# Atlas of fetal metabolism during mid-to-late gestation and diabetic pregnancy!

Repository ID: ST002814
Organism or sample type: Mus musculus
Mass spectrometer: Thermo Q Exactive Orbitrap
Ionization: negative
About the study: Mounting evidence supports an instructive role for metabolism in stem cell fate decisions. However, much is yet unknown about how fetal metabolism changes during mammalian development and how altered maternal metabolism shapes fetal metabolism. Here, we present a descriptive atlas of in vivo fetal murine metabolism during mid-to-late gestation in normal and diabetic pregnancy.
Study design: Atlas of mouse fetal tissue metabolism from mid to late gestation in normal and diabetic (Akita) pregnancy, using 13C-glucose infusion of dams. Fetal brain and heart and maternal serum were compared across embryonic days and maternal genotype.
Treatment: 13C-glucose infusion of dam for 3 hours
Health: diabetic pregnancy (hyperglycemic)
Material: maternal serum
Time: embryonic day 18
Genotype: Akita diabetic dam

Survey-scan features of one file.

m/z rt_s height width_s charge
158.987 995 8.6e4 23 -
99.005 995 8.5e4 26 -
145.020 995 8.2e4 30 -
306.920 995 7.1e4 20 -
178.974 995 6.0e4 61 -
91.038 995 5.3e4 57 -
171.138 995 4.6e4 406 -
734.731 999 4.2e5 16 -
302.889 999 3.5e5 13 -
100.988 999 2.8e5 53 -
228.890 999 2.6e5 30 -
166.980 999 2.5e5 39 -
162.981 999 2.0e5 26 -
356.373 999 1.8e5 13 -
134.984 999 1.5e5 50 -
140.957 999 9.6e4 33 -
91.243 999 9.3e4 30 -
162.934 999 7.8e4 30 -
171.984 999 4.8e4 20 -
383.855 1002 5.3e5 13 -
644.742 1002 5.1e5 13 -
122.950 1002 4.0e5 40 -
750.705 1002 3.6e5 13 -
101.059 1002 3.4e5 198 -
188.908 1002 3.4e5 33 -
359.869 1002 3.4e5 13 -
100.979 1002 2.1e5 23 -
458.831 1002 1.9e5 13 -
244.945 1002 1.7e5 16 -
524.803 1002 1.4e5 13 -
309.892 1002 1.3e5 13 -
100.998 1002 1.0e5 46 -
203.928 1002 8.8e4 36 -
144.954 1002 6.4e4 56 -
371.845 1005 5.3e5 13 -
266.913 1005 4.8e5 36 -
578.770 1005 4.6e5 16 -
594.743 1005 4.1e5 16 -
253.905 1005 3.8e5 23 -
660.716 1005 3.5e5 13 -
472.831 1005 3.3e5 20 -
204.943 1005 3.2e5 30 -
204.990 1005 3.0e5 30 -
138.983 1005 2.5e5 20 -
474.804 1005 2.3e5 16 -
638.733 1005 1.9e5 13 -
540.776 1005 1.8e5 13 -
269.900 1005 1.7e5 23 -
204.832 1005 1.5e5 43 -
390.848 1005 1.4e5 30 -
183.028 1005 1.2e5 100 -
204.899 1005 1.0e5 27 -
350.893 1005 1.0e5 23 -
284.897 1005 8.4e4 13 -
189.931 1005 8.1e4 33 -
282.902 1005 7.1e4 50 -
220.943 1005 5.7e4 27 -
344.860 1008 4.6e5 27 -
676.689 1008 2.8e5 10 -
138.921 1008 2.8e5 30 -
610.717 1008 2.4e5 16 -
440.800 1008 2.3e5 13 -
379.832 1008 2.1e5 13 -
116.943 1008 2.0e5 16 -
490.778 1008 2.0e5 23 -
510.788 1008 1.7e5 23 -
375.843 1008 1.7e5 27 -
556.749 1008 1.6e5 16 -
798.627 1008 1.5e5 20 -
534.767 1008 1.5e5 16 -
412.830 1008 1.2e5 23 -
616.751 1008 1.1e5 20 -
224.921 1008 9.9e4 36 -
387.819 1008 9.1e4 20 -
260.923 1008 8.8e4 33 -
678.689 1008 6.4e4 30 -
570.725 1012 5.4e5 27 -
504.754 1012 4.9e5 23 -
269.879 1012 4.4e5 30 -
586.699 1012 4.2e5 23 -
488.806 1012 4.2e5 23 -
244.930 1012 4.1e5 40 -
360.834 1012 3.5e5 23 -
366.867 1012 2.7e5 30 -
309.871 1012 2.5e5 27 -
550.741 1012 2.1e5 23 -
428.804 1012 2.0e5 27 -
220.848 1012 1.9e5 27 -
692.663 1012 1.8e5 23 -
572.723 1012 1.7e5 23 -
654.708 1012 1.7e5 23 -
506.752 1012 1.6e5 23 -
632.725 1012 1.5e5 27 -
648.699 1012 1.4e5 17 -
163.935 1012 1.3e5 36 -
626.691 1012 1.3e5 20 -
610.744 1012 1.2e5 20 -
160.924 1012 1.2e5 27 -
814.601 1012 1.1e5 30 -
72.974 1012 1.1e5 16 -
285.874 1012 9.8e4 23 -
490.804 1012 9.6e4 23 -
112.960 1012 9.1e4 33 -
72.951 1012 9.1e4 40 -
160.893 1012 8.8e4 36 -
264.875 1012 7.4e4 23 -
431.809 1012 7.1e4 20 -
244.805 1012 6.5e4 23 -
220.872 1012 6.4e4 23 -
204.872 1012 6.1e4 33 -
382.842 1015 5.3e5 23 -
564.717 1015 4.6e5 23 -
338.814 1015 4.5e5 17 -
400.788 1015 4.2e5 20 -
458.754 1015 4.1e5 17 -
504.780 1015 3.6e5 23 -
115.974 1015 3.5e5 30 -
436.772 1015 3.4e5 17 -
285.853 1015 3.2e5 20 -
482.733 1015 2.9e5 20 -
203.907 1015 2.9e5 27 -
398.816 1015 2.7e5 20 -
177.930 1015 2.7e5 23 -
444.778 1015 2.6e5 20 -
520.753 1015 2.6e5 17 -
138.923 1015 2.6e5 30 -
526.762 1015 2.6e5 23 -
218.913 1015 2.6e5 23 -
158.949 1015 2.5e5 40 -
300.858 1015 2.4e5 20 -
580.691 1015 2.1e5 17 -
542.735 1015 2.0e5 20 -
262.903 1015 2.0e5 23 -
138.945 1015 1.9e5 30 -
602.673 1015 1.9e5 20 -
566.715 1015 1.8e5 20 -
181.946 1015 1.7e5 30 -
686.655 1015 1.7e5 17 -
588.697 1015 1.7e5 17 -
182.996 1015 1.7e5 36 -
194.906 1015 1.6e5 27 -
460.751 1015 1.5e5 13 -
670.681 1015 1.5e5 20 -
376.808 1015 1.5e5 20 -
325.845 1015 1.5e5 20 -
97.982 1015 1.4e5 30 -
708.637 1015 1.4e5 20 -
138.944 1015 1.4e5 27 -
180.950 1015 1.4e5 36 -
204.920 1015 1.3e5 27 -
240.856 1015 1.3e5 17 -
224.882 1015 1.3e5 27 -
506.777 1015 1.3e5 17 -
384.840 1015 1.3e5 20 -
438.770 1015 1.2e5 17 -
138.962 1015 1.2e5 20 -
216.930 1015 1.2e5 53 -
391.817 1015 1.2e5 20 -
360.860 1015 1.0e5 23 -
204.952 1015 1.0e5 20 -
346.820 1015 9.3e4 17 -
138.947 1015 8.8e4 30 -
260.893 1015 8.7e4 23 -
159.005 1015 8.1e4 47 -
362.832 1015 8.0e4 17 -
528.759 1015 8.0e4 20 -
642.665 1015 7.8e4 17 -
407.790 1015 7.1e4 20 -
260.991 1015 6.2e4 30 -
271.877 1015 6.1e4 20 -
936.537 1015 5.9e4 30 -
672.680 1015 5.8e4 23 -
154.907 1015 4.9e4 20 -
154.965 1015 4.8e4 13 -
172.924 1018 5.4e5 27 -
116.971 1018 4.2e5 23 -
414.764 1018 4.0e5 20 -
422.796 1018 3.6e5 20 -
116.924 1018 3.4e5 30 -
138.957 1018 2.9e5 40 -
116.954 1018 2.5e5 23 -
520.727 1018 2.5e5 20 -
374.772 1018 2.4e5 20 -
138.897 1018 2.3e5 30 -
116.954 1018 2.2e5 20 -
138.934 1018 2.1e5 33 -
220.920 1018 2.1e5 20 -
242.894 1018 2.0e5 23 -
496.709 1018 1.9e5 20 -
98.947 1018 1.9e5 23 -
294.824 1018 1.9e5 20 -
100.958 1018 1.8e5 79 -
204.836 1018 1.8e5 33 -
220.801 1018 1.7e5 17 -
141.972 1018 1.6e5 36 -
604.736 1018 1.6e5 17 -
160.970 1018 1.3e5 30 -
626.717 1018 1.3e5 20 -
256.869 1018 1.3e5 20 -
416.762 1018 1.3e5 17 -
116.967 1018 1.2e5 17 -
642.691 1018 1.2e5 13 -
160.895 1018 1.1e5 10 -
182.866 1018 1.1e5 30 -
72.952 1018 1.0e5 17 -
198.934 1018 9.8e4 20 -
588.761 1018 9.5e4 23 -
287.851 1018 9.3e4 13 -
522.726 1018 8.9e4 20 -
498.707 1018 8.7e4 13 -
280.849 1018 8.5e4 23 -
664.673 1018 8.1e4 20 -
400.814 1018 8.0e4 17 -
220.909 1018 6.9e4 20 -
138.917 1018 6.8e4 40 -
770.637 1018 6.3e4 17 -
116.992 1021 3.1e5 20 -
116.925 1021 2.3e5 23 -
138.984 1021 2.1e5 20 -
101.011 1021 1.9e5 13 -
72.975 1021 1.3e5 27 -
305.872 1021 1.3e5 30 -
160.941 1021 1.1e5 30 -
116.940 1021 9.6e4 27 -
298.875 1021 6.6e4 17 -
199.956 1021 6.4e4 20 -
163.954 1021 5.6e4 40 -
157.954 1021 5.0e4 20 -
180.987 1021 4.9e4 30 -
116.973 1025 2.7e5 14 -
138.959 1025 1.9e5 14 -
204.882 1025 1.9e5 33 -
138.935 1025 1.8e5 33 -
182.937 1025 1.5e5 112 -
182.905 1025 1.3e5 17 -
72.961 1025 1.2e5 27 -
182.954 1025 1.1e5 37 -
100.981 1025 1.0e5 43 -
220.797 1025 9.4e4 40 -
106.992 1028 1.9e5 33 -
138.895 1028 1.7e5 47 -
182.922 1028 8.6e4 34 -
182.863 1028 7.4e4 40 -
766.680 1028 3.8e4 20 -
166.949 1028 3.2e4 20 -
146.985 1032 3.6e5 30 -
100.995 1032 2.3e5 27 -
212.957 1032 1.9e5 30 -
182.991 1032 1.2e5 47 -
125.003 1032 1.2e5 30 -
782.654 1032 7.7e4 23 -
644.741 1032 6.6e4 16 -
278.928 1032 6.4e4 17 -
501.770 1032 6.3e4 23 -
363.858 1032 6.1e4 13 -
188.868 1032 5.2e4 20 -
144.993 1032 3.9e4 27 -
166.898 1032 3.9e4 20 -
140.995 1032 3.8e4 17 -
440.858 1032 3.5e4 13 -
142.981 1032 3.4e4 13 -
72.962 1035 5.2e4 37 -
178.974 1035 4.2e4 30 -
308.881 1035 3.0e4 17 -
424.827 1038 8.1e4 23 -
493.783 1038 4.5e4 16 -
615.720 1038 3.3e4 13 -
184.993 1038 3.0e4 20 -
182.971 1041 1.0e5 304 -
182.898 1045 1.4e5 118 -
182.955 1045 1.2e5 130 -
116.975 1048 5.5e4 17 -
174.923 1048 2.8e4 24 -
130.974 1048 2.1e4 31 -
198.894 1048 2.0e4 20 -
150.945 1048 1.7e4 85 -
116.925 1052 1.8e5 48 -
183.030 1052 9.4e4 63 -
182.969 1052 7.5e4 272 -
161.004 1052 4.5e4 24 -
72.976 1052 3.9e4 24 -
72.985 1052 3.8e4 34 -
952.512 1052 2.8e4 35 -
465.762 1052 2.6e4 38 -
522.726 1052 2.4e4 49 -
968.485 1052 2.1e4 35 -
119.000 1052 2.1e4 13 -
116.972 1055 1.9e5 23 -
184.934 1055 6.9e4 20 -
160.971 1055 5.8e4 27 -
686.655 1055 4.9e4 42 -
160.955 1055 4.5e4 38 -
232.904 1055 4.5e4 74 -
566.715 1055 3.9e4 42 -
184.989 1055 3.8e4 27 -
160.953 1055 3.2e4 38 -
786.611 1055 2.8e4 32 -
256.869 1055 2.6e4 21 -
176.937 1055 2.5e4 48 -
710.636 1055 2.5e4 38 -
184.895 1055 2.4e4 42 -
495.761 1055 2.4e4 35 -
546.738 1055 2.4e4 32 -
506.778 1055 2.2e4 57 -
553.726 1055 2.1e4 35 -
545.739 1055 1.9e4 28 -
688.654 1055 1.8e4 42 -
116.954 1058 1.0e5 21 -
194.948 1058 6.0e4 76 -
664.674 1058 4.3e4 38 -
846.549 1058 3.4e4 28 -
808.592 1058 2.7e4 32 -
492.758 1058 2.5e4 32 -
240.856 1058 2.1e4 28 -
472.748 1058 2.0e4 32 -
544.733 1058 1.9e4 32 -
414.764 1062 8.9e4 46 -
602.673 1062 6.1e4 45 -
702.629 1062 4.2e4 32 -
182.974 1062 4.2e4 266 -
416.762 1062 3.6e4 42 -
724.611 1062 3.5e4 32 -
604.671 1062 2.5e4 35 -
604.735 1062 2.4e4 46 -
642.665 1062 2.3e4 35 -
726.673 1062 2.2e4 28 -
862.521 1062 2.1e4 32 -
644.690 1062 2.0e4 28 -
595.717 1062 2.0e4 28 -
500.745 1062 1.8e4 21 -
561.713 1062 1.8e4 28 -
116.971 1065 1.4e5 32 -
438.770 1065 3.6e4 42 -
596.665 1065 3.3e4 35 -
680.647 1065 3.2e4 28 -
582.689 1065 3.2e4 39 -
182.944 1065 2.2e4 61 -
740.584 1065 2.0e4 35 -
95.003 1065 1.9e4 46 -
840.540 1065 1.7e4 18 -
400.814 1065 1.7e4 53 -
611.691 1065 1.7e4 18 -
612.690 1065 1.6e4 21 -
458.754 1069 9.4e4 46 -
580.691 1069 7.3e4 45 -
374.772 1069 6.4e4 46 -
618.647 1069 4.0e4 32 -
498.707 1069 3.6e4 39 -
642.691 1069 3.5e4 42 -
824.565 1069 2.3e4 42 -
376.770 1069 2.2e4 32 -
160.942 1069 2.2e4 14 -
718.603 1069 2.0e4 21 -
620.645 1069 1.9e4 21 -
117.953 1069 1.8e4 50 -
560.708 1069 1.7e4 25 -
682.645 1069 1.7e4 28 -
512.682 1069 1.6e4 21 -
598.663 1069 1.5e4 28 -
436.772 1072 9.1e4 39 -
496.709 1072 8.1e4 39 -
460.752 1072 3.7e4 42 -
474.728 1072 3.0e4 36 -
536.701 1072 2.6e4 42 -
536.728 1072 2.5e4 32 -
182.949 1072 2.4e4 46 -
658.665 1072 2.3e4 25 -
94.968 1072 2.1e4 88 -
802.585 1072 1.8e4 21 -
704.627 1072 1.8e4 28 -
558.709 1076 3.6e4 32 -
185.028 1076 2.9e4 85 -
430.738 1076 1.7e4 28 -
622.683 1076 1.5e4 28 -
184.893 1079 3.8e4 116 -
522.751 1079 2.0e4 50 -
502.759 1079 1.9e4 33 -
380.821 1083 2.4e4 46 -
420.813 1083 1.7e4 50 -
340.828 1087 1.6e4 29 -
161.943 1087 1.5e4 43 -
314.850 1090 1.8e4 36 -
496.757 1090 1.5e4 32 -
298.875 1094 4.2e4 67 -
364.847 1094 2.8e4 50 -
184.952 1094 2.8e4 53 -
324.855 1094 2.4e4 67 -
404.839 1094 2.1e4 39 -
348.872 1097 2.2e4 65 -
486.785 1097 1.9e4 46 -
498.749 1097 1.5e4 29 -
250.918 1101 3.0e4 64 -
311.167 1101 2.0e4 246 -
458.802 1101 2.0e4 57 -
332.865 1101 1.6e4 50 -
482.776 1101 1.5e4 36 -
374.819 1101 1.4e4 36 -
282.902 1105 4.5e4 58 -
256.863 1105 2.3e4 43 -
480.781 1105 2.2e4 47 -
